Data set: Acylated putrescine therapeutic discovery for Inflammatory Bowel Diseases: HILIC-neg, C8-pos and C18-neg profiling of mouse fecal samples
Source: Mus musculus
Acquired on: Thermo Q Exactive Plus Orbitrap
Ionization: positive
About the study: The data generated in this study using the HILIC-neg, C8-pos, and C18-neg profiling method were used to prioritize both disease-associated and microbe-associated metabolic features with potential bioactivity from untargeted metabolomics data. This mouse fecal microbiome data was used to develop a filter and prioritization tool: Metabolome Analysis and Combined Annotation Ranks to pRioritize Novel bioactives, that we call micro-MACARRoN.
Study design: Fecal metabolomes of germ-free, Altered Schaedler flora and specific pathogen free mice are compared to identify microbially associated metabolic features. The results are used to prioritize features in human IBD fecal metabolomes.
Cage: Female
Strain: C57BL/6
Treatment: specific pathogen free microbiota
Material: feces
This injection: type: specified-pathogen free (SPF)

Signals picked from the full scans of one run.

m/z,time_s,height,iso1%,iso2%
551.734,366,4.7e5,29,-
449.154,366,4.9e5,-,-
522.383,366,4.3e5,-,-
408.308,366,8.6e5,-,-
537.058,367,5.9e5,65,-
427.357,367,5.7e5,-,-
486.431,367,8.7e5,31,7
796.570,367,3.7e5,83,-
570.401,367,3.4e5,-,-
511.283,368,7.0e5,32,-
695.022,368,7.0e5,47,-
774.557,368,4.1e5,91,-
620.451,368,3.6e5,-,-
522.718,368,3.9e5,-,-
694.521,368,9.1e5,-,-
388.342,369,4.1e5,29,-
752.544,369,3.8e5,77,-
393.298,369,6.4e5,23,-
606.111,369,3.3e5,-,-
402.358,369,3.2e5,27,-
620.786,370,3.3e5,63,-
411.362,370,3.5e5,31,-
468.358,371,1.7e6,-,-
446.376,371,1.1e6,-,-
485.339,371,1.2e6,31,6
464.410,371,1.1e6,32,6
445.368,371,4.5e5,-,-
682.448,371,3.4e5,41,-
605.776,371,3.3e5,-,-
591.435,371,3.7e5,-,-
324.326,371,3.7e5,21,-
576.759,372,3.2e5,-,-
591.100,372,3.9e5,-,-
395.313,372,1.4e6,23,-
472.379,372,6.2e5,-,-
373.331,372,5.6e5,22,-
441.336,373,9.7e5,34,-
576.425,373,3.5e5,-,-
415.357,373,1.8e6,30,-
296.220,373,7.1e5,-,-
437.339,374,8.4e5,34,-
425.305,374,1.3e6,28,-
447.287,374,4.9e5,27,-
333.279,374,4.2e5,31,-
600.431,375,4.5e5,88,-
615.107,375,3.5e5,118,-
585.756,376,5.0e5,-,-
237.075,376,9.2e5,7,-
447.383,376,9.4e5,-,-
629.402,376,5.6e5,43,-
238.067,377,4.2e5,-,-
571.750,377,3.7e5,-,-
439.355,377,1.8e6,29,5
399.362,377,9.9e5,32,-
266.172,377,9.8e5,-,-
434.399,377,6.9e5,33,-
556.405,377,6.4e5,84,-
586.091,377,5.1e5,-,-
306.277,378,9.2e5,22,-
407.293,378,3.6e5,-,-
825.591,378,3.4e5,91,-
285.298,378,1.0e6,-,-
425.378,378,5.2e5,33,-
245.226,378,1.5e6,19,-
607.497,378,1.0e6,43,8
391.213,378,9.2e5,21,-
383.247,378,7.0e5,23,-
340.321,378,6.8e5,24,-
256.227,378,4.4e5,-,-
654.474,378,3.8e5,93,-
329.242,378,1.4e6,22,-
323.226,378,9.8e5,-,-
629.479,378,7.6e5,-,-
571.081,378,5.8e5,95,-
541.730,378,5.0e5,90,-
278.245,378,4.4e5,20,-
803.578,378,3.9e5,-,-
405.229,378,3.6e5,24,-
369.231,378,3.4e5,24,-
432.383,379,4.9e5,28,-
355.252,379,4.6e5,24,-
530.457,379,3.7e5,34,-
745.554,379,3.2e5,-,-
723.541,379,1.0e6,-,-
724.043,380,9.0e5,-,-
444.382,380,5.6e5,34,-
639.798,380,4.1e5,96,-
343.321,381,9.7e5,25,-
724.545,381,4.0e5,-,-
711.647,381,3.6e5,43,-
625.123,382,6.5e5,67,-
376.378,382,6.2e5,33,-
383.367,382,6.3e5,-,-
595.772,382,4.4e5,-,-
383.292,382,4.3e5,25,-
580.401,382,7.4e5,40,16
610.447,382,4.7e5,89,-
460.415,383,3.3e5,34,-
596.107,383,3.9e5,57,-
334.308,383,6.7e5,23,-
